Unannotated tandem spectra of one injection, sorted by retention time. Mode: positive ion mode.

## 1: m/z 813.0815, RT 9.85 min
strong (>30%): 157.120 175.128 186.123 215.143 233.174 291.214 389.249 447.290 813.076
medium (5-30%): 99.075 117.084 227.195 244.170 273.184 283.259 284.261 292.216 302.209 309.219 331.214 349.257 505.332 621.416 737.508 809.690 810.605 810.677 811.099

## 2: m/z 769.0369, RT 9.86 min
strong (>30%): 117.086 157.118 159.133 175.127 203.127 221.137 229.145 233.174 251.155 283.261 284.261 309.225 319.209 329.307 337.104 417.241 447.287 465.333 599.422 600.421 751.556 765.438 765.464 765.674 766.478 766.561 766.646 769.040

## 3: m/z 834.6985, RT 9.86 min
strong (>30%): 309.276
medium (5-30%): 137.128 139.107 163.108 165.089 195.091 221.135 227.239 277.210 297.272 310.284 311.290 323.000 327.169 365.138 369.006 397.092 439.333 481.115 484.371 506.350 507.371 549.428 590.492 758.492 831.557 832.690 834.709

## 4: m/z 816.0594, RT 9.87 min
strong (>30%): 186.120 244.163 813.584 816.058
medium (5-30%): 101.089 117.085 157.119 175.129 176.132 215.142 233.173 273.185 291.220 302.204 313.197 389.249 447.286 448.300 483.226 505.330 563.375 564.386 679.462 737.504 795.544 813.082 813.626 814.076

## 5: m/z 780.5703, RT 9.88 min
strong (>30%): 117.086 157.117 159.135 175.128 184.071 186.121 233.174 291.215 311.283 337.102 389.248 485.350 554.368 621.425 679.483 777.439 777.556
medium (5-30%): 115.074 211.175 259.845 309.235 380.220 398.267 425.314 459.341 505.313 679.455 776.581

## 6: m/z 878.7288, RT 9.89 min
strong (>30%): 309.278 310.278 878.725
medium (5-30%): 117.086 133.085 177.118 182.122 203.145 225.147 252.126 271.262 289.207 291.216 353.308 354.297 437.027 451.283 481.517 496.340 574.399 680.462 707.457 739.020 795.555 848.896 874.633 875.673 876.711

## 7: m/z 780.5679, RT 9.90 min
strong (>30%): 115.070 117.085 157.117 159.138 215.142 233.173 273.183 331.229 337.106 398.771 447.291 465.375 563.376 621.419 622.406 679.454 732.550 777.602 778.630 780.557
medium (5-30%): 118.090 175.131 291.217 323.262 505.363 748.517 777.542 778.554

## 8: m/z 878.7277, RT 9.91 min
strong (>30%): 309.277
medium (5-30%): 227.231 242.840 310.286 311.291 335.293 423.330 442.362 483.389 878.719
weak (<5%): 147.043 291.192 311.217 337.100 353.304 876.421

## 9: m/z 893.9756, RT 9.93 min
strong (>30%): 119.049 133.082 147.046 163.076 177.109 207.102 251.129 893.979
medium (5-30%): 89.055 131.066 159.097 189.092 205.125 221.134 275.164 295.157 296.159 309.183 313.160 321.170 513.310 601.366 647.353 691.406 733.435 891.495 891.547 891.656

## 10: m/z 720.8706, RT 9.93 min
strong (>30%): 117.087 175.129 233.171 283.261
medium (5-30%): 99.075 137.104 157.116 166.124 215.140 247.184 284.261 291.217 328.759 337.104 349.263 426.321 438.296 447.290 467.304 505.325 525.345 563.377 603.408 621.413 679.464 680.469 717.488 718.605

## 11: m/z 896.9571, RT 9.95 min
strong (>30%): 133.081 163.076 177.109 207.103 251.128 283.256 893.485 894.484 896.959
medium (5-30%): 115.071 134.084 145.062 147.047 159.096 161.123 175.097 175.132 191.178 221.136 231.141 309.183 483.382 513.305 601.371 893.968 894.662 894.991 895.456

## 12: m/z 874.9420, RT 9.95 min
strong (>30%): 133.082 163.074 207.101 251.129 871.458 872.465
medium (5-30%): 89.053 119.049 147.043 159.099 177.108 221.133 295.157 309.272 339.184 383.212 426.260 513.305 515.294 557.342 601.351 645.387 646.398 689.410 871.969 872.629 872.958 874.953

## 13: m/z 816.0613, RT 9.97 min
strong (>30%): 186.120 215.141 813.587 813.639 816.060
medium (5-30%): 99.076 117.086 157.119 175.131 233.170 244.164 273.185 291.213 302.207 331.218 389.249 447.291 448.304 505.336 563.379 621.418 622.425 679.458 737.496 795.550 813.081 814.083 814.556

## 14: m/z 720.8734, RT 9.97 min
strong (>30%): 117.087 157.120 175.130 233.175 283.260 291.212 447.285 563.370
medium (5-30%): 115.071 159.135 166.124 227.161 244.165 253.195 273.180 302.708 309.242 337.101 349.263 360.259 389.257 427.295 445.277 505.336 506.330 558.418 621.419 718.551

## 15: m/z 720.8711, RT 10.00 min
strong (>30%): 117.088 157.118 175.129 233.171 283.260 291.218 447.287 505.336 621.416
medium (5-30%): 108.083 166.123 197.112 215.137 251.178 273.185 284.267 292.211 302.709 347.247 349.261 360.249 380.239 425.315 467.308 541.391 563.373 622.417 679.456

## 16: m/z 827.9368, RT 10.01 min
strong (>30%): 133.082 163.077 177.109 207.100 251.128 827.934
medium (5-30%): 89.052 119.051 145.064 147.042 159.100 189.092 221.135 231.138 265.164 283.173 293.175 295.153 339.181 397.242 425.255 427.228 471.256 504.111 513.313 515.294 559.329 825.576

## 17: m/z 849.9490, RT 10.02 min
strong (>30%): 133.081 147.043 163.077 283.262 847.602
medium (5-30%): 89.056 119.052 175.095 177.109 189.093 207.099 208.105 221.132 240.140 251.131 254.126 291.211 337.098 365.133 515.281 533.383 534.380 557.344 670.604 688.591 724.496 817.050 846.617

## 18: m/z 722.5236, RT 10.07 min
strong (>30%): 117.087 157.118 175.129 233.170 283.259 291.212 389.247 447.285 621.421 679.458 720.633
medium (5-30%): 115.070 186.121 215.135 284.267 309.223 331.227 349.256 409.258 445.277 467.818 483.346 505.333 563.383 564.372 680.460 719.522 720.527

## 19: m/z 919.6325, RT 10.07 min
strong (>30%): 919.632
medium (5-30%): 133.082 227.198 228.204 309.279 465.375 915.684 917.656 917.726
weak (<5%): 131.070 175.130 177.104 193.153 203.074 229.215 233.130 234.141 255.153 364.287 365.137 466.372 467.280 473.929 538.216 595.461 784.188 916.575 916.669

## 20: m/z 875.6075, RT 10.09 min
strong (>30%): 875.609
medium (5-30%): 227.198 309.279 310.282 429.374 451.354 469.363 873.656
weak (<5%): 117.085 127.142 157.121 175.129 228.204 255.156 262.194 291.216 293.197 427.279 430.377 431.388 452.357 465.364 495.357 808.593 809.619 871.645 872.559 872.664

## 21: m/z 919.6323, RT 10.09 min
strong (>30%): 919.628
medium (5-30%): 227.197 228.201 309.276 465.367 916.737 917.674
weak (<5%): 123.078 147.111 163.068 175.132 241.189 310.281 315.307 327.265 343.300 359.277 379.330 397.336 467.815 479.348 479.377 481.360 515.404 525.357 915.679 916.643 917.872

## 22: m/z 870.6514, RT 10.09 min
strong (>30%): 227.199
medium (5-30%): 228.201 255.230 429.373
weak (<5%): 145.080 199.165 430.371

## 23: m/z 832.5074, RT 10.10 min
strong (>30%): 309.276 537.265 639.335
medium (5-30%): 117.086 133.082 175.130 177.107 227.198 233.169 279.084 291.231 337.105 351.088 367.026 369.046 397.081 407.134 435.200 437.222 481.202 505.336 509.204 509.274 538.277 583.267 612.352 640.350 829.614

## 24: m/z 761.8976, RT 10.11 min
strong (>30%): 119.050 133.082 147.044 163.076 177.108 207.102 251.128 283.262
medium (5-30%): 89.054 115.071 145.063 189.092 221.135 233.120 249.150 252.134 295.155 337.206 339.179 425.260 427.231 469.280 513.319 514.301 515.309 557.334 601.363 759.560

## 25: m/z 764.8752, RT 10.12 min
strong (>30%): 119.048 133.082 147.043 163.075 177.108 207.102 251.132 283.261
medium (5-30%): 159.100 164.075 175.092 189.091 249.155 284.264 295.156 313.161 337.199 383.203 384.213 469.285 513.305 515.287 588.537 761.545 762.571

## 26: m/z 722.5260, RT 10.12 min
strong (>30%): 117.087 175.130 186.121 233.173 283.264 291.217 447.290 505.337 720.633
medium (5-30%): 99.077 157.118 166.124 215.143 273.185 284.263 302.207 349.258 367.267 389.246 409.268 467.308 563.374 599.443 621.417 679.472 680.458 719.519 720.509

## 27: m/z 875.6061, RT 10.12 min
strong (>30%): 875.607
medium (5-30%): 227.198 228.200 309.276 310.282 429.369 451.356
weak (<5%): 133.103 144.091 171.136 175.135 279.230 353.297 355.255 430.377 469.364 479.368 578.431 612.910 752.478 806.642 845.080 871.648 872.592 872.658 873.569 873.623 873.730

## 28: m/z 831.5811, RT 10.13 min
strong (>30%): 831.580
medium (5-30%): 117.086 227.199 309.278 310.277 537.267 538.266 639.338 829.624
weak (<5%): 175.132 199.165 228.201 279.085 321.019 335.145 351.072 367.030 397.073 435.203 436.214 447.288 453.139 481.193 509.202 509.270 640.341 651.609 828.628

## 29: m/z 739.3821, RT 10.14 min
strong (>30%): 133.083 147.044 163.075 177.109 189.090 207.102 251.127 737.548
medium (5-30%): 119.047 134.086 145.061 165.055 191.076 208.106 221.134 233.117 252.135 253.124 295.157 299.061 313.166 381.232 425.262 427.233 469.282 513.309 557.333 736.525

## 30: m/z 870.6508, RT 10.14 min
strong (>30%): 227.199
medium (5-30%): 133.079 199.166 228.201 283.261 870.646
weak (<5%): 177.107 255.231 256.233 690.640 708.647 867.589

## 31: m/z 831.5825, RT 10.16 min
strong (>30%): 831.580
medium (5-30%): 227.196 228.203 309.277 537.266
weak (<5%): 89.056 97.093 115.071 117.084 157.118 175.128 177.112 195.123 227.122 233.174 310.275 335.145 389.251 423.086 425.307 447.283 482.215 553.437 639.321 640.343 827.629 828.624 829.617

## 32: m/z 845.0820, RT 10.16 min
strong (>30%): 186.122 842.603 845.082
medium (5-30%): 117.087 157.117 175.129 215.142 233.173 244.165 273.185 291.212 302.205 331.226 389.251 447.292 448.300 505.332 563.375 564.383 621.418 622.424 679.454 680.472 737.504 738.507 795.535 842.103 843.106

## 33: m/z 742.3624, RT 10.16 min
strong (>30%): 89.057 119.051 133.082 147.043 163.077 207.102 227.198 251.125 295.153 383.202 397.378 739.565
medium (5-30%): 134.088 146.067 167.051 175.091 177.109 191.069 208.106 213.111 233.119 283.173 293.173 309.276 399.682 427.225 493.393 513.306

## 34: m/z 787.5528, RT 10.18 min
strong (>30%): 787.554
medium (5-30%): 227.198 228.201 309.275 337.100
weak (<5%): 95.082 117.086 145.099 153.119 229.202 231.146 243.208 244.214 260.237 282.276 291.189 338.104 365.132 366.133 446.236 471.347 472.344 571.524 588.529 784.207 784.528 785.513 785.603

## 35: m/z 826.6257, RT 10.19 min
strong (>30%): 227.198
medium (5-30%): 133.083 199.165 228.199 255.230 283.263 823.475 824.479
weak (<5%): 145.086 171.137 365.136 826.618

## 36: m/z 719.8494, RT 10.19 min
strong (>30%): 115.071 117.087 119.049 133.082 157.120 163.076 175.129 207.101 233.171 251.130 283.261 291.212 389.248 505.333 621.420 679.458
medium (5-30%): 147.043 177.110 189.089 208.105 244.162 331.205 349.256 367.269 407.297 447.293 483.348 523.382

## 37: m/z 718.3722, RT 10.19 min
strong (>30%): 117.088 119.049 133.080 157.119 163.074 175.130 177.108 233.170 251.129 283.262 447.292
medium (5-30%): 115.070 147.044 204.153 215.159 224.168 284.269 291.219 367.269 389.245 421.351 425.249 429.278 541.402 679.450 715.464 715.539 716.542

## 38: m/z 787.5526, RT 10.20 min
strong (>30%): 787.552
medium (5-30%): 227.197 309.277
weak (<5%): 87.057 147.118 228.201 231.145 243.207 260.237 261.219 261.237 279.243 310.281 337.105 365.137 445.233 471.302 471.345 533.421 589.532 621.448 783.543 783.605 783.866 784.553 784.593 785.539 785.612

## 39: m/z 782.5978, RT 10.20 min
strong (>30%): 227.198
medium (5-30%): 228.202 337.102 447.292 465.370 782.600
weak (<5%): 175.131 199.168 233.174 505.334

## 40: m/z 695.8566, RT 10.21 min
strong (>30%): 133.082 163.073 177.108 189.090 207.101 227.200 251.127 693.520
medium (5-30%): 89.055 119.047 147.045 165.049 165.087 233.116 239.095 249.154 253.144 277.141 295.156 327.196 339.172 345.261 355.078 381.231 425.258 469.286 513.308 692.483

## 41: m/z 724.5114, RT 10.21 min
strong (>30%): 117.086 157.120 175.130 186.121 233.172 244.165 283.261 284.264 291.216 409.264 447.286 505.334 563.371 621.420 679.449
medium (5-30%): 115.071 159.130 176.132 215.145 273.196 305.871 309.222 380.252 467.812 525.358 603.405 680.461 721.614

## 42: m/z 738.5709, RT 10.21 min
strong (>30%): 227.198
medium (5-30%): 228.201 255.227
weak (<5%): 260.231 736.541

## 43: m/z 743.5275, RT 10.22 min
strong (>30%): 743.525
medium (5-30%): 309.274
weak (<5%): 81.063 117.089 133.089 146.085 163.082 177.106 227.200 228.203 232.209 260.234 280.261 283.262 310.276 317.180 325.201 337.104 345.167 347.184 373.300 401.252 424.236 515.367 543.646 678.595 740.581 741.582

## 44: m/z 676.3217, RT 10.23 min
strong (>30%): 337.102 365.136
medium (5-30%): 119.047 133.082 147.043 163.075 207.101 283.261 295.155 338.100 366.140 673.462 673.512
weak (<5%): 190.102 425.264

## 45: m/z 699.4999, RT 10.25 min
strong (>30%): 699.502
weak (<5%): 131.070 135.114 148.122 179.144 180.108 186.043 195.119 227.195 228.201 261.111 262.260 279.230 309.274 373.171 389.220 407.332 417.222 418.991 444.265 467.269 555.387 628.419 630.540 695.536 696.566 697.484 697.555

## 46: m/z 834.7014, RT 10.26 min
strong (>30%): 309.277 834.700
medium (5-30%): 117.091 133.082 175.127 233.171 291.218 310.280 349.252 353.304 389.244 517.389 831.579 832.591
weak (<5%): 115.071 311.292 447.290 509.268 830.561

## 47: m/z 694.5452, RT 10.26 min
strong (>30%): 227.199
medium (5-30%): 199.168 228.201 255.230 329.251 337.103 345.259 691.491
weak (<5%): 185.151 692.472

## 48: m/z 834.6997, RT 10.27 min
strong (>30%): 309.277
medium (5-30%): 117.085 118.090 175.130 233.171 310.281 337.104 831.574 831.628 832.585 832.614 834.704
weak (<5%): 99.072 133.082 679.458 831.691

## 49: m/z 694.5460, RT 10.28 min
strong (>30%): 227.197
medium (5-30%): 199.170 228.201 255.227
weak (<5%): 691.515

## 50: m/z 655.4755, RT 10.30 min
strong (>30%): 655.474
medium (5-30%): 233.110 264.266 282.273 337.108 338.110 638.603 652.535 653.486 653.532
weak (<5%): 109.097 138.100 195.172 207.102 211.088 217.154 219.206 237.228 255.218 265.249 283.279 296.248 300.287 314.275 417.178 517.374 518.381 621.601

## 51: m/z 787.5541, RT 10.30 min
strong (>30%): 309.276 787.554
medium (5-30%): 133.083 173.131 227.200 260.232 310.283 315.285 421.356 445.229 473.364 588.538 783.539 783.589 784.538 784.593 785.523 785.610
weak (<5%): 189.157 228.202 245.076 261.218 262.250 329.332 471.339 721.539 784.193 785.233

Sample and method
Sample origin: Homo sapiens
Instrument: maXis
Study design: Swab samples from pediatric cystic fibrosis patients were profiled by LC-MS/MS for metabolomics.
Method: maXis LC-MS/MS
Clinical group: pediatric cystic fibrosis
Data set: Pediatric CF samples
Repository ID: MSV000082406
